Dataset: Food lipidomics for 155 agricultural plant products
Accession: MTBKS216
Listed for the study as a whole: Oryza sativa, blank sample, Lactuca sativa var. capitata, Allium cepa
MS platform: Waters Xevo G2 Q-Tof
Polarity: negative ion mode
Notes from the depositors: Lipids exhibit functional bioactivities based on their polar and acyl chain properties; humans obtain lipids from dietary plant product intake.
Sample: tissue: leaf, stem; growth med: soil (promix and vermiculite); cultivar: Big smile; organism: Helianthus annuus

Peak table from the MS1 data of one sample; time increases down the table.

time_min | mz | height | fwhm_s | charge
12.59 | 938.5321 | 1.9e2 | 1 | -
12.59 | 158.9742 | 7.2e2 | 5 | -
12.60 | 146.9627 | 3.5e2 | 3 | -
12.60 | 148.0510 | 1.7e2 | 1 | -
12.61 | 158.9785 | 7.3e2 | 4 | -
12.61 | 320.7196 | 2.8e2 | 3 | -
12.61 | 101.9347 | 1.6e2 | 1 | -
12.61 | 150.0653 | 2.5e2 | 2 | -
12.61 | 124.0528 | 1.7e2 | 3 | -
12.62 | 162.0696 | 1.7e2 | 1 | -
12.62 | 697.4729 | 5.5e2 | 2 | -
12.63 | 142.8832 | 1.9e2 | 1 | -
12.63 | 691.4342 | 3.6e2 | 4 | 1
12.63 | 231.9308 | 1.6e2 | 2 | -
12.64 | 100.9338 | 7.3e2 | 5 | -
12.64 | 756.4445 | 3.7e2 | 1 | -
12.64 | 696.4688 | 7.5e2 | 7 | -
12.65 | 144.8811 | 4.4e2 | 1 | -
12.66 | 753.4216 | 2.0e2 | 1 | -
12.66 | 150.0685 | 1.8e2 | 2 | -
12.67 | 100.9308 | 4.8e2 | 3 | -
12.67 | 216.9061 | 2.6e2 | 1 | -
12.67 | 758.4687 | 2.0e2 | 1 | -
12.68 | 148.0492 | 2.8e2 | 1 | -
12.68 | 870.6218 | 2.1e2 | 4 | -
12.69 | 112.9986 | 2.2e2 | 3 | -
12.69 | 692.4372 | 1.7e2 | 2 | -
12.70 | 769.4333 | 3.3e2 | 2 | -
12.70 | 123.0599 | 3.7e2 | 2 | -
12.70 | 142.8806 | 3.3e2 | 2 | -
12.70 | 791.4013 | 2.1e2 | 3 | -
12.70 | 322.7154 | 1.9e2 | 1 | -
12.71 | 148.0566 | 2.0e2 | 2 | -
12.71 | 130.0408 | 1.7e2 | 4 | -
12.72 | 142.8856 | 2.0e2 | 2 | -
12.72 | 139.0057 | 1.6e2 | 2 | -
12.73 | 691.4333 | 4.1e2 | 3 | -
12.73 | 793.4365 | 2.9e2 | 2 | -
12.73 | 740.4592 | 1.6e2 | 3 | -
12.74 | 123.0537 | 3.2e2 | 2 | -
